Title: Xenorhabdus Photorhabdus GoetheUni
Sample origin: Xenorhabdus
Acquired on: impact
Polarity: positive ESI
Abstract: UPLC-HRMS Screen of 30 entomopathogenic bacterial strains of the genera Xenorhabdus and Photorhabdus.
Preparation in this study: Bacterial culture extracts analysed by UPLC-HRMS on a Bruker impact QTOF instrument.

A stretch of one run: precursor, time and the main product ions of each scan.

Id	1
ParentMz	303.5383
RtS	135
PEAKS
x:95.0837; intensity:0.105
x:130.0626; intensity:0.099
x:228.1378; intensity:0.360
x:231.1541; intensity:0.063
x:254.8383; intensity:0.060
x:264.1741; intensity:0.083
x:268.8496; intensity:0.068
x:269.8494; intensity:0.064
x:278.1798; intensity:0.155
x:283.8569; intensity:0.083
x:289.8665; intensity:0.376
x:290.2012; intensity:0.085
x:297.8630; intensity:1.000
x:298.1976; intensity:0.419
//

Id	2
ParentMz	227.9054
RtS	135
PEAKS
x:95.0828; intensity:0.114
x:112.0861; intensity:0.075
x:115.0844; intensity:0.075
x:130.0645; intensity:0.045
x:132.0444; intensity:0.051
x:145.9284; intensity:0.062
x:163.9387; intensity:0.048
x:181.0970; intensity:0.054
x:211.1082; intensity:0.045
x:213.1421; intensity:0.108
x:220.9072; intensity:0.064
x:221.1570; intensity:0.051
x:224.1272; intensity:0.063
x:227.9062; intensity:1.000
//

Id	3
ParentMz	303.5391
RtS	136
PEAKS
x:112.0855; intensity:0.094
x:115.0845; intensity:0.053
x:130.0635; intensity:0.062
x:228.1381; intensity:0.265
x:264.1721; intensity:0.162
x:268.8475; intensity:0.057
x:269.8489; intensity:0.120
x:270.1858; intensity:0.055
x:278.1794; intensity:0.157
x:283.8577; intensity:0.076
x:289.8661; intensity:0.284
x:290.2019; intensity:0.079
x:297.8626; intensity:1.000
x:298.1970; intensity:0.678
//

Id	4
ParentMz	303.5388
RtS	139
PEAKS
x:95.0834; intensity:0.033
x:112.0858; intensity:0.078
x:130.0644; intensity:0.045
x:228.1376; intensity:0.131
x:264.1726; intensity:0.137
x:269.8492; intensity:0.042
x:278.1818; intensity:0.133
x:278.8493; intensity:0.030
x:283.8545; intensity:0.143
x:284.1901; intensity:0.077
x:289.8657; intensity:0.265
x:292.1867; intensity:0.032
x:297.8636; intensity:1.000
x:298.1980; intensity:0.540
//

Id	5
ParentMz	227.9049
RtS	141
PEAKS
x:95.0834; intensity:0.100
x:112.0852; intensity:0.178
x:115.0854; intensity:0.120
x:130.0625; intensity:0.045
x:132.0434; intensity:0.046
x:145.9289; intensity:0.059
x:163.9393; intensity:0.038
x:181.0967; intensity:0.061
x:213.1422; intensity:0.182
x:220.9077; intensity:0.061
x:221.1553; intensity:0.050
x:224.1301; intensity:0.044
x:225.1308; intensity:0.032
x:227.9060; intensity:1.000
//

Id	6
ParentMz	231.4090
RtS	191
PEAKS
x:95.0830; intensity:0.058
x:112.0854; intensity:0.035
x:125.0697; intensity:0.248
x:130.0648; intensity:0.035
x:132.0433; intensity:0.035
x:145.9279; intensity:0.040
x:153.0658; intensity:0.028
x:153.1006; intensity:0.074
x:163.9406; intensity:0.042
x:181.0969; intensity:1.000
x:182.0999; intensity:0.087
x:186.9565; intensity:0.048
x:228.1385; intensity:0.027
x:229.0997; intensity:0.134
//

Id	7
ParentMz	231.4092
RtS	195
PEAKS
x:95.0584; intensity:0.022
x:95.0831; intensity:0.028
x:98.0585; intensity:0.018
x:112.0852; intensity:0.102
x:113.0700; intensity:0.018
x:115.0849; intensity:0.053
x:125.0702; intensity:0.076
x:132.0427; intensity:0.022
x:153.1015; intensity:0.034
x:181.0970; intensity:1.000
x:182.0997; intensity:0.123
x:216.8978; intensity:0.060
x:228.1397; intensity:0.022
x:229.1002; intensity:0.050
//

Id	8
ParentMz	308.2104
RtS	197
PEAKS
x:112.0854; intensity:0.020
x:115.0851; intensity:0.018
x:268.8448; intensity:0.045
x:269.1788; intensity:0.024
x:274.8549; intensity:0.008
x:282.8528; intensity:0.051
x:283.1868; intensity:0.020
x:288.8626; intensity:0.026
x:293.2034; intensity:0.010
x:294.2034; intensity:0.238
x:294.8716; intensity:0.030
x:302.8696; intensity:0.187
x:303.2034; intensity:0.051
x:308.2107; intensity:1.000
//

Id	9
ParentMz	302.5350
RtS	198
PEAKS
x:95.0837; intensity:0.069
x:130.0651; intensity:0.080
x:169.0972; intensity:0.073
x:211.1084; intensity:0.201
x:216.8983; intensity:0.074
x:228.1392; intensity:0.168
x:229.1393; intensity:0.062
x:231.9116; intensity:0.235
x:232.1611; intensity:0.116
x:268.8451; intensity:0.224
x:282.8515; intensity:0.292
x:283.1905; intensity:0.087
x:293.2082; intensity:0.096
x:294.2032; intensity:1.000
//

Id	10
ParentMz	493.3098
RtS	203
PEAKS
x:115.0848; intensity:0.561
x:129.0606; intensity:0.360
x:230.1140; intensity:0.408
x:308.2122; intensity:0.317
x:431.2936; intensity:0.335
x:432.2927; intensity:0.396
x:432.7943; intensity:0.342
x:440.8046; intensity:0.689
x:445.2770; intensity:0.518
x:453.3065; intensity:0.652
x:461.8126; intensity:1.000
x:462.3110; intensity:0.927
x:462.8114; intensity:0.585
x:465.2137; intensity:0.317
//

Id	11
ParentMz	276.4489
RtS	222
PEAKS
x:109.1001; intensity:0.097
x:120.0798; intensity:0.282
x:129.1010; intensity:1.000
x:130.0862; intensity:0.147
x:131.0842; intensity:0.126
x:136.0746; intensity:0.257
x:147.1123; intensity:0.151
x:171.1124; intensity:0.096
x:257.1926; intensity:0.148
x:264.9493; intensity:0.169
x:271.9471; intensity:0.110
x:272.1933; intensity:0.328
x:272.8600; intensity:0.337
x:273.1996; intensity:0.099
//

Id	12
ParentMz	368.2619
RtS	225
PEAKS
x:129.1005; intensity:0.073
x:145.1010; intensity:0.010
x:147.1116; intensity:0.017
x:211.1458; intensity:0.013
x:216.1304; intensity:0.009
x:222.1614; intensity:0.013
x:257.1974; intensity:0.030
x:356.9198; intensity:0.017
x:357.2447; intensity:0.016
x:361.2613; intensity:0.012
x:362.2586; intensity:0.038
x:362.9223; intensity:0.074
x:363.2541; intensity:0.021
x:368.2624; intensity:1.000
//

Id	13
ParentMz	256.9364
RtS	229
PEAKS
x:110.0684; intensity:0.146
x:117.0684; intensity:0.182
x:120.0786; intensity:0.558
x:121.0826; intensity:0.163
x:121.0986; intensity:0.160
x:122.0588; intensity:0.297
x:129.0696; intensity:0.178
x:129.1010; intensity:0.338
x:183.0917; intensity:1.000
x:222.1279; intensity:0.870
x:223.1294; intensity:0.282
x:240.1368; intensity:0.662
x:254.2477; intensity:0.553
x:255.2517; intensity:0.287
//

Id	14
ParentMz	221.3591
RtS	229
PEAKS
x:95.0477; intensity:0.043
x:95.0835; intensity:0.045
x:101.1057; intensity:0.092
x:105.0682; intensity:0.075
x:109.0991; intensity:0.071
x:123.1151; intensity:0.056
x:129.1010; intensity:1.000
x:130.0861; intensity:0.083
x:130.1040; intensity:0.047
x:147.1116; intensity:0.075
x:161.1287; intensity:0.044
x:165.0543; intensity:0.094
x:205.1330; intensity:0.061
x:215.1544; intensity:0.046
//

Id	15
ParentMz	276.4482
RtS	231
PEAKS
x:101.1055; intensity:0.068
x:105.0681; intensity:0.057
x:117.0683; intensity:0.069
x:129.1009; intensity:1.000
x:130.0849; intensity:0.093
x:130.1039; intensity:0.080
x:131.0843; intensity:0.072
x:147.1115; intensity:0.069
x:240.1702; intensity:0.056
x:256.9364; intensity:0.078
x:257.1956; intensity:0.184
x:267.9365; intensity:0.050
x:271.9456; intensity:0.071
x:272.1920; intensity:0.369
//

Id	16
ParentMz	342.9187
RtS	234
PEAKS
x:110.0697; intensity:0.055
x:120.0799; intensity:0.030
x:129.1005; intensity:0.080
x:156.0763; intensity:0.078
x:157.0826; intensity:0.044
x:169.1392; intensity:0.035
x:183.1467; intensity:0.033
x:185.0779; intensity:0.181
x:198.1484; intensity:0.530
x:226.1431; intensity:1.000
x:247.1239; intensity:0.032
x:272.7052; intensity:0.031
x:272.9587; intensity:0.035
x:276.7001; intensity:0.133
//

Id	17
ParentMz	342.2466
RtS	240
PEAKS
x:95.0833; intensity:0.044
x:129.1006; intensity:0.239
x:130.0850; intensity:0.032
x:147.1127; intensity:0.031
x:198.1478; intensity:0.189
x:226.1433; intensity:0.230
x:267.1967; intensity:0.038
x:267.9529; intensity:0.108
x:270.9520; intensity:1.000
x:271.2035; intensity:0.651
x:286.2088; intensity:0.047
x:292.2116; intensity:0.126
x:337.9083; intensity:0.039
x:342.2451; intensity:0.266
//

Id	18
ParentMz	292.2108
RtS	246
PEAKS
x:106.0499; intensity:0.229
x:110.0692; intensity:0.392
x:116.0707; intensity:0.222
x:129.1003; intensity:1.000
x:131.0834; intensity:0.168
x:156.1003; intensity:0.474
x:177.1015; intensity:0.309
x:211.1446; intensity:0.171
x:214.1227; intensity:0.160
x:251.1482; intensity:0.164
x:283.9604; intensity:0.179
x:289.1515; intensity:0.154
x:290.1857; intensity:0.294
x:292.2080; intensity:0.481
//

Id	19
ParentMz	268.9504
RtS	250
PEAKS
x:95.0835; intensity:0.097
x:97.0996; intensity:0.055
x:107.0839; intensity:0.054
x:124.1112; intensity:0.068
x:129.1010; intensity:1.000
x:130.0841; intensity:0.104
x:130.1040; intensity:0.061
x:147.1127; intensity:0.122
x:211.1440; intensity:0.093
x:222.1582; intensity:0.081
x:235.2058; intensity:0.121
x:240.1704; intensity:0.053
x:252.2322; intensity:0.404
x:257.1966; intensity:0.150
//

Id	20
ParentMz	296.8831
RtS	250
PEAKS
x:95.0829; intensity:0.208
x:110.0692; intensity:0.236
x:116.0697; intensity:0.172
x:129.1012; intensity:1.000
x:130.0853; intensity:0.236
x:221.1374; intensity:0.177
x:257.2470; intensity:0.431
x:263.1937; intensity:0.183
x:275.1916; intensity:0.511
x:279.9520; intensity:0.251
x:283.1093; intensity:0.312
x:292.2137; intensity:0.274
x:294.7040; intensity:0.255
x:296.8839; intensity:0.289
//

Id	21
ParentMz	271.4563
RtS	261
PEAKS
x:95.0835; intensity:0.053
x:97.0994; intensity:0.048
x:101.1053; intensity:0.058
x:129.1010; intensity:1.000
x:130.0849; intensity:0.116
x:130.1042; intensity:0.062
x:147.1120; intensity:0.080
x:205.1331; intensity:0.034
x:222.1600; intensity:0.060
x:240.1714; intensity:0.052
x:252.2320; intensity:0.058
x:257.1966; intensity:0.174
x:258.1848; intensity:0.033
x:267.1996; intensity:0.171
//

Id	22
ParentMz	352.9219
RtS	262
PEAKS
x:106.0473; intensity:0.107
x:129.1012; intensity:0.436
x:185.1660; intensity:0.114
x:257.1959; intensity:0.103
x:280.9505; intensity:0.123
x:292.2105; intensity:0.097
x:296.8850; intensity:0.150
x:297.2166; intensity:0.108
x:302.1526; intensity:0.096
x:345.9149; intensity:0.094
x:346.9187; intensity:0.160
x:347.2524; intensity:0.148
x:348.2495; intensity:0.113
x:352.9223; intensity:1.000
//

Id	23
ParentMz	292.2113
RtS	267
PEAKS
x:96.0792; intensity:0.118
x:110.0698; intensity:0.698
x:116.0689; intensity:1.000
x:128.1066; intensity:0.111
x:129.1004; intensity:0.680
x:223.1543; intensity:0.418
x:224.1584; intensity:0.103
x:251.1495; intensity:0.389
x:257.1992; intensity:0.166
x:260.1636; intensity:0.128
x:270.1992; intensity:0.129
x:271.7057; intensity:0.364
x:271.9577; intensity:0.201
x:292.2108; intensity:0.323
//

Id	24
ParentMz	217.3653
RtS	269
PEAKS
x:97.0994; intensity:0.032
x:101.1057; intensity:0.077
x:102.0895; intensity:0.031
x:111.0900; intensity:0.039
x:112.0741; intensity:0.036
x:129.1008; intensity:1.000
x:130.0850; intensity:0.119
x:130.1038; intensity:0.063
x:139.0851; intensity:0.029
x:146.1278; intensity:0.031
x:147.1114; intensity:0.084
x:205.1332; intensity:0.049
x:212.1758; intensity:0.030
x:215.1551; intensity:0.045
//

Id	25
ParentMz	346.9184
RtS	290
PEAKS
x:116.0684; intensity:0.111
x:129.1013; intensity:0.457
x:198.1486; intensity:0.625
x:226.1433; intensity:1.000
x:227.1461; intensity:0.136
x:274.9597; intensity:0.163
x:275.2104; intensity:0.191
x:279.7125; intensity:0.586
x:279.9641; intensity:0.161
x:296.8832; intensity:0.598
x:297.2147; intensity:0.206
x:299.2141; intensity:0.147
x:342.9202; intensity:0.119
x:346.9182; intensity:0.125
//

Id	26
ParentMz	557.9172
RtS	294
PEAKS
x:129.1008; intensity:0.077
x:200.1394; intensity:0.025
x:229.1542; intensity:0.032
x:257.1965; intensity:0.029
x:326.2068; intensity:0.178
x:327.2099; intensity:0.221
x:328.2128; intensity:0.039
x:401.3056; intensity:0.025
x:548.9117; intensity:0.032
x:554.3375; intensity:0.032
x:554.9128; intensity:0.040
x:555.9031; intensity:0.031
x:556.4042; intensity:0.026
x:557.9185; intensity:1.000
//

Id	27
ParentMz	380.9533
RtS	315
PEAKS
x:129.1010; intensity:0.099
x:147.0751; intensity:0.021
x:185.1644; intensity:0.030
x:213.1597; intensity:0.039
x:244.1287; intensity:0.104
x:257.1965; intensity:0.029
x:296.8826; intensity:0.036
x:297.2174; intensity:0.020
x:370.9496; intensity:0.066
x:371.2840; intensity:0.042
x:374.9499; intensity:0.099
x:375.2830; intensity:0.085
x:376.9518; intensity:0.025
x:380.9529; intensity:1.000
//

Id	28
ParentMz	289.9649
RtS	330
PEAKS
x:95.0842; intensity:0.027
x:100.1102; intensity:1.000
x:101.1130; intensity:0.070
x:112.0742; intensity:0.025
x:129.1007; intensity:0.283
x:130.1042; intensity:0.032
x:144.0794; intensity:0.074
x:144.1012; intensity:0.027
x:161.1071; intensity:0.030
x:257.1967; intensity:0.045
x:271.7066; intensity:0.030
x:281.9588; intensity:0.034
x:286.2370; intensity:0.082
x:288.2057; intensity:0.272
//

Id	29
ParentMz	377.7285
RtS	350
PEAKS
x:116.0694; intensity:0.188
x:129.1005; intensity:0.486
x:169.1332; intensity:0.416
x:184.1390; intensity:0.176
x:197.1285; intensity:0.875
x:198.1315; intensity:0.180
x:247.1649; intensity:0.182
x:263.1389; intensity:0.783
x:294.1810; intensity:0.155
x:295.1875; intensity:0.117
x:296.1961; intensity:1.000
x:297.1995; intensity:0.212
x:360.1912; intensity:0.248
x:367.2697; intensity:0.138
//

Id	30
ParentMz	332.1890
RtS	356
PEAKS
x:95.0835; intensity:0.151
x:97.0631; intensity:0.074
x:98.0580; intensity:0.118
x:103.0522; intensity:0.067
x:120.0795; intensity:0.583
x:123.0786; intensity:0.068
x:126.0545; intensity:0.062
x:129.1008; intensity:0.265
x:132.1004; intensity:0.072
x:171.1491; intensity:0.108
x:179.1425; intensity:0.071
x:199.1432; intensity:0.066
x:221.1895; intensity:1.000
x:222.1934; intensity:0.115
//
